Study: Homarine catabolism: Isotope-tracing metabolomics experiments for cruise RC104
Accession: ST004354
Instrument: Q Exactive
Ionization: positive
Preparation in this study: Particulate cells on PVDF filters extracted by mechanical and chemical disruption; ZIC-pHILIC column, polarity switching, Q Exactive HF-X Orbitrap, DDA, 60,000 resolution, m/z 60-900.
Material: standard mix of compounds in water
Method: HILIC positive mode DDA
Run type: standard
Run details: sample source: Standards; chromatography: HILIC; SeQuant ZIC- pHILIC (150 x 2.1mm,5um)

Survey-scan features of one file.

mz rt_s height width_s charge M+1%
291.0224 866 8.3e3 14 - -
512.8948 866 7.7e3 17 - -
392.2872 866 7.1e3 13 - -
75.0941 866 6.1e3 8 - -
212.1393 866 5.9e3 18 - -
240.9856 866 5.9e3 11 - -
175.1229 867 9.3e3 44 - -
204.0268 867 9.0e3 20 - -
175.9810 867 7.8e3 10 - -
368.9575 867 7.1e3 10 - -
156.9826 868 1.9e4 54 - -
124.0587 868 1.6e4 37 - -
345.9156 868 1.4e4 24 - -
434.9294 868 8.2e3 16 - -
230.2477 868 6.6e3 7 - -
236.8970 868 6.1e3 15 - -
179.0637 868 5.9e3 17 - -
166.0733 868 5.9e3 34 - -
222.9525 870 1.1e4 91 - -
244.9344 870 9.6e3 24 - -
307.0000 870 7.6e3 7 - -
208.9821 870 7.2e3 13 - -
172.1524 870 6.9e3 14 - -
241.0099 870 6.9e3 14 - -
199.1692 870 6.8e3 53 - -
65.0267 870 6.4e3 16 - -
211.9518 870 5.9e3 14 - -
325.9601 870 5.8e3 11 - -
224.9873 871 6.5e3 20 - -
268.9770 871 6.4e3 70 - -
635.1279 874 1.6e4 17 1 44
117.1024 874 6.9e3 34 - -
676.0707 874 6.1e3 7 - -
669.0787 875 1.9e4 17 - -
651.1058 875 8.6e3 8 - -
337.0410 875 8.5e3 12 - -
285.2000 875 8.3e3 42 - -
112.0873 875 7.5e3 42 - -
129.1023 875 7.5e3 30 - -
141.1134 875 7.5e3 32 - -
320.1094 875 6.7e3 13 - -
142.0035 875 6.0e3 26 - -
300.9652 877 1.3e4 38 - -
671.0742 877 9.0e3 9 - -
198.1277 877 7.1e3 27 - -
260.9849 878 2.4e4 14 - -
215.1454 878 2.1e4 6 - -
266.9894 878 2.0e4 12 - -
142.0480 878 1.1e4 276 - -
228.2321 880 6.6e3 16 - -
336.3257 880 6.4e3 18 - -
98.0604 880 5.8e3 16 - -
73.0782 880 5.8e3 10 - -
184.9491 881 1.0e4 13 - -
115.5573 881 8.4e3 27 - -
307.5847 881 7.6e3 10 - -
247.0051 881 6.2e3 7 - -
635.1413 881 6.1e3 13 - -
344.9550 883 1.5e4 27 - -
222.9108 883 1.0e4 32 - -
318.9750 883 8.9e3 7 - -
160.0227 883 7.7e3 38 - -
158.0117 883 6.6e3 9 - -
258.9545 884 2.3e4 23 - -
284.0034 884 2.0e4 25 - -
245.0242 884 1.5e4 18 - -
144.0517 884 9.1e3 193 - -
174.1237 884 8.5e3 31 - -
117.0660 884 7.8e3 18 - -
400.9114 884 7.5e3 10 - -
256.8864 884 6.2e3 18 - -
348.9671 885 2.5e4 24 1 24
298.9470 885 2.3e4 25 - -
364.9446 885 1.4e4 23 - -
357.9713 885 8.3e3 23 - -
182.1652 885 7.0e3 31 - -
276.9644 887 1.6e4 10 - -
292.9417 887 1.0e4 14 - -
303.9018 887 9.5e3 10 - -
241.9429 887 8.7e3 28 - -
281.9199 887 8.6e3 11 - -
81.5211 887 8.0e3 15 - -
297.8973 887 7.9e3 11 - -
406.9167 887 7.5e3 35 - -
304.9772 887 7.2e3 21 - -
317.9908 887 7.1e3 10 - -
315.9583 887 6.6e3 11 - -
101.0794 887 6.1e3 14 - -
223.9449 888 2.5e4 24 - -
242.9770 888 1.3e4 20 - -
236.9851 888 1.0e4 18 - -
322.9461 888 1.0e4 17 - -
274.9319 888 9.4e3 14 - -
164.9205 888 9.3e3 18 - -
384.9340 888 8.0e3 18 - -
286.0007 888 8.0e3 17 - -
99.1002 888 6.2e3 17 - -
297.9130 888 6.0e3 14 - -
121.9580 888 6.0e3 14 - -
257.9204 890 2.2e4 20 - -
142.9385 890 1.7e4 21 - -
281.9355 890 1.5e4 22 - -
226.9766 890 1.2e4 23 - -
128.1434 890 7.5e3 8 - -
420.3314 890 6.4e3 32 - -
270.1480 890 5.8e3 21 - -
199.9300 890 5.7e3 10 - -
225.9797 891 9.1e3 27 - -
240.9529 891 6.5e3 14 - -
442.8836 891 6.4e3 10 - -
99.0407 891 6.2e3 19 - -
195.0250 892 8.4e3 21 - -
166.0144 892 8.1e3 15 - -
132.9658 892 7.0e3 13 - -
230.0844 892 6.7e3 31 - -
197.1284 892 6.6e3 28 - -
122.9685 894 1.4e4 29 - -
239.9224 894 1.1e4 25 - -
219.0473 894 9.0e3 96 - -
213.9246 894 7.1e3 15 - -
88.0221 894 5.8e3 22 - -
274.0405 895 9.8e3 14 - -
165.1467 895 7.7e3 23 - -
226.1800 895 7.6e3 11 - -
103.0506 896 1.4e4 56 - -
299.0541 898 7.9e3 19 - -
98.0798 898 7.1e3 28 - -
142.0026 898 6.8e3 20 - -
324.2167 899 8.0e3 97 - -
211.1077 899 6.8e3 40 - -
254.9987 899 6.7e3 18 - -
189.2074 899 6.0e3 11 - -
303.9588 901 1.1e4 222 - -
165.0508 901 8.3e3 63 - -
117.1137 901 7.7e3 18 - -
163.0753 901 7.3e3 98 - -
196.9751 902 9.3e3 55 - -
298.0582 902 6.9e3 14 - -
517.8910 904 6.3e3 16 - -
301.9519 904 6.1e3 10 - -
305.9357 904 6.0e3 8 - -
228.2322 904 5.9e3 13 - -
406.9168 905 9.0e3 88 - -
184.0373 905 7.5e3 11 - -
95.5459 905 7.4e3 41 - -
81.5211 905 7.0e3 10 - -
278.0120 906 8.6e3 18 - -
84.0813 906 5.7e3 11 - -
158.1539 908 7.4e3 16 - -
268.9771 908 6.7e3 13 - -
375.1159 908 6.2e3 21 - -
172.1524 909 6.6e3 23 - -
496.9173 911 1.4e4 23 - -
319.9365 911 8.2e3 27 - -
269.9738 911 8.0e3 24 - -
361.9191 911 7.9e3 27 - -
199.1692 911 6.7e3 17 - -
180.9975 911 6.1e3 25 - -
309.9537 911 5.9e3 9 - -
133.0635 912 7.1e3 7 - -
77.0426 912 6.9e3 25 - -
185.0259 912 6.9e3 10 - -
140.0817 912 6.6e3 31 - -
242.0194 912 6.3e3 24 - -
146.0811 912 5.7e3 23 - -
362.9271 914 1.2e4 140 - -
414.9802 914 9.5e3 59 - -
73.0782 914 6.8e3 18 - -
165.0303 914 6.7e3 44 - -
320.1091 915 6.6e3 14 - -
206.9339 916 1.2e4 163 - -
220.9899 918 8.1e3 35 - -
140.1262 918 6.9e3 11 - -
194.9402 918 6.2e3 18 - -
122.9699 919 1.2e4 59 - -
273.0024 919 8.7e3 9 - -
403.9375 919 6.9e3 31 - -
142.0029 919 6.3e3 62 - -
179.0103 919 6.1e3 13 - -
99.0407 920 7.4e3 17 - -
174.0008 920 7.3e3 21 - -
214.2539 920 6.1e3 17 - -
163.9562 920 5.9e3 6 - -
123.1121 922 1.0e4 25 - -
178.9627 922 8.0e3 23 - -
243.2066 922 8.0e3 100 - -
160.0124 922 7.9e3 23 - -
453.9738 922 7.9e3 46 - -
213.9245 922 6.7e3 14 - -
640.0449 923 1.4e4 24 - -
345.9416 923 1.1e4 142 - -
389.9053 923 8.9e3 97 - -
113.0712 923 8.5e3 90 - -
105.0702 925 8.7e3 86 - -
226.9363 925 6.8e3 21 - -
101.0794 925 6.1e3 8 - -
273.9395 926 7.3e3 64 - -
126.0349 926 6.6e3 16 - -
236.8970 928 1.1e4 149 - -
178.1226 928 9.8e3 155 - -
229.1990 928 7.6e3 32 - -
83.0861 928 6.3e3 40 - -
179.1623 928 6.2e3 14 - -
174.9470 928 6.0e3 14 - -
205.9909 929 7.9e3 14 - -
418.9515 929 7.2e3 18 - -
208.1696 929 7.2e3 32 - -
217.1069 929 7.1e3 56 - -
330.9749 929 6.5e3 14 - -
142.1226 930 8.3e3 59 - -
201.0012 930 8.1e3 69 - -
237.9806 930 7.2e3 11 - -
99.0921 930 6.1e3 15 - -
102.0665 930 5.7e3 13 - -
199.1692 932 8.3e3 29 - -
254.9987 932 7.2e3 32 - -
284.9267 932 6.5e3 14 - -
181.9942 933 7.0e3 18 - -
197.9719 935 1.5e4 181 - -
301.9518 935 6.2e3 49 - -
188.9233 936 1.1e4 187 - -
117.1137 936 8.9e3 81 - -
202.9179 936 7.4e3 88 - -
109.1015 936 6.5e3 31 - -
245.9684 937 8.7e3 73 - -
268.9770 937 8.2e3 32 - -
136.9462 937 7.0e3 49 - -
303.9026 939 7.6e3 28 - -
73.0782 939 6.0e3 14 - -
390.9393 940 1.0e4 200 - -
211.9518 940 8.7e3 55 - -
178.9029 940 6.6e3 7 - -
233.9714 941 9.2e3 26 - -
290.2687 941 7.2e3 45 - -
61.0485 941 6.9e3 67 - -
142.0038 941 6.4e3 32 - -
138.0661 941 6.3e3 15 - -
229.1991 941 5.8e3 17 - -
307.9561 943 9.9e3 180 - -
361.9190 943 9.3e3 86 - -
305.9357 943 7.9e3 45 - -
288.9240 943 7.6e3 32 - -
213.9247 943 7.4e3 12 - -
174.9470 943 6.2e3 8 - -
240.9647 943 5.8e3 14 - -
147.0077 943 5.7e3 18 - -
132.9659 944 9.5e3 77 - -
269.9738 944 8.3e3 60 - -
78.9563 944 7.6e3 35 - -
392.2871 944 7.1e3 19 - -
523.8955 944 6.1e3 27 - -
115.0589 946 7.3e3 8 - -
220.9900 946 7.2e3 67 - -
203.9556 947 2.1e4 479 - -
221.9867 947 1.0e4 180 - -
74.1011 947 9.6e3 53 - -
270.0110 947 8.3e3 87 - -
198.1277 947 8.3e3 54 - -
89.0602 947 8.2e3 35 - -
436.3419 947 7.9e3 38 - -
164.0802 947 7.8e3 14 - -
134.0964 947 7.8e3 21 - -
323.9337 947 7.6e3 18 - -
368.9575 948 8.6e3 100 - -
397.9708 948 6.5e3 32 - -
196.9752 950 1.1e4 86 - -
185.0260 950 6.3e3 20 - -
345.9156 951 1.2e4 109 - -
143.0814 951 8.3e3 32 - -
420.3313 951 7.3e3 22 - -
73.0785 951 6.5e3 7 - -
112.0876 951 6.4e3 31 - -
170.9253 953 8.6e3 69 - -
194.9404 953 6.7e3 13 - -
289.9581 954 1.1e4 120 - -
273.9639 954 7.9e3 76 - -
321.9008 954 7.8e3 78 - -
297.9479 954 6.7e3 24 - -
223.0501 954 5.9e3 15 - -
88.0876 955 7.8e3 239 - -
103.0870 955 7.3e3 24 - -
172.9584 957 9.2e3 212 - -
211.1076 957 8.0e3 64 - -
99.1002 957 7.4e3 29 - -
142.1226 957 6.2e3 28 - -
255.9622 958 1.2e4 135 - -
179.0103 958 8.6e3 29 - -
226.9365 958 7.0e3 8 - -
125.0823 958 6.9e3 15 - -
214.9359 958 6.7e3 29 - -
214.0696 960 1.2e4 11 - -
158.1539 960 9.3e3 25 - -
74.0930 960 8.8e3 50 - -
165.1467 960 7.3e3 65 - -
512.8947 961 1.0e4 86 - -
224.9873 961 8.8e3 106 - -
140.0168 961 7.6e3 119 - -
517.8909 961 6.9e3 23 - -
238.9418 961 6.7e3 21 - -
536.1651 961 6.6e3 11 - -
319.9364 961 5.7e3 13 - -
165.0508 962 6.7e3 24 - -
229.1990 962 6.3e3 20 - -
197.1284 962 6.2e3 20 - -
259.9840 962 6.0e3 11 - -
150.0774 964 9.2e3 81 - -
162.1277 964 8.4e3 103 - -
99.0921 964 7.1e3 56 - -
254.9988 964 6.4e3 27 - -
230.0844 964 6.3e3 34 - -
160.0124 964 6.1e3 31 - -
260.0011 964 5.8e3 13 - -
414.9802 965 8.8e3 46 - -
83.0657 965 7.4e3 45 - -
151.0964 965 7.1e3 43 - -
252.9307 965 6.2e3 20 - -
109.1015 967 6.9e3 23 - -
140.1263 967 6.9e3 17 - -
122.9695 968 1.2e4 91 - -
254.9654 968 1.1e4 87 - -
164.0800 968 1.0e4 25 - -
434.9293 968 9.8e3 96 - -
201.0012 968 8.5e3 28 - -
286.9853 968 7.0e3 24 - -
214.2540 968 6.6e3 20 - -
164.0336 968 6.1e3 22 - -
97.9978 968 6.1e3 24 - -
317.9532 968 5.9e3 15 - -
87.0973 968 5.9e3 22 - -
226.1801 970 6.9e3 66 - -
208.1696 970 6.3e3 24 - -
142.0034 971 6.6e3 15 - -
78.9563 971 6.3e3 24 - -
172.1524 971 5.8e3 14 - -
156.9826 972 2.1e4 135 - -
123.0318 972 1.7e4 53 - -
214.0695 972 1.1e4 19 - -
178.9627 972 1.1e4 89 - -
211.9518 972 6.7e3 31 - -
224.1644 972 5.7e3 9 - -
260.0212 974 7.4e3 24 - -
150.0267 974 6.6e3 21 - -
178.9687 974 6.6e3 19 - -
164.0536 975 9.1e3 36 - -
83.0561 975 9.0e3 35 - -
139.0075 975 8.9e3 29 - -
243.2066 975 7.6e3 26 - -
136.9462 975 7.3e3 8 - -
113.0999 975 6.5e3 18 - -
95.5460 975 6.2e3 10 - -
336.3257 976 6.8e3 8 - -
156.9454 976 6.7e3 28 - -
99.9710 976 6.3e3 31 - -
112.0872 978 5.8e3 12 - -
563.9773 979 1.1e4 18 - -
562.9936 979 7.1e3 15 - -
523.9976 981 9.0e3 25 - -
113.1152 981 7.1e3 32 - -
178.1225 982 9.2e3 14 - -
586.9930 982 7.3e3 12 - -
149.1172 982 6.8e3 18 - -
245.9685 982 6.1e3 10 - -
545.9671 982 6.0e3 10 - -
102.5359 984 1.0e4 114 - -
142.1226 984 7.3e3 15 - -
218.9488 984 6.5e3 10 - -
492.3233 984 6.0e3 17 - -
123.0490 985 2.4e4 29 - -
214.1094 985 1.0e4 32 - -
139.0282 985 9.2e3 45 - -
134.0964 985 7.5e3 35 - -
297.9480 985 5.9e3 11 - -
122.9685 986 1.1e4 26 - -
152.0567 986 9.4e3 85 - -
142.0038 986 8.3e3 33 - -
165.0508 986 7.0e3 11 - -
98.0798 986 6.7e3 46 - -
337.9398 986 6.0e3 15 - -
172.1524 988 7.8e3 29 - -
252.9306 988 6.4e3 6 - -
222.0240 989 9.6e3 217 - -
104.1073 989 8.5e3 103 - -
146.0811 989 6.4e3 14 - -
149.0597 989 6.1e3 11 - -
163.0753 990 9.7e3 44 - -
157.1336 990 8.1e3 11 - -
125.0822 990 7.8e3 33 - -
179.9903 990 7.0e3 13 - -
99.0407 990 6.2e3 13 - -
191.1664 993 2.1e4 21 - -
175.1229 993 9.2e3 106 - -
138.0274 993 8.4e3 132 - -
121.0190 993 7.5e3 26 - -
352.9799 993 7.3e3 5 - -
141.1134 993 7.0e3 49 - -
150.0774 993 6.6e3 6 - -
189.2073 995 9.4e3 36 - -
453.9739 995 8.3e3 67 - -
198.1277 995 8.0e3 54 - -
131.0897 995 6.8e3 26 - -
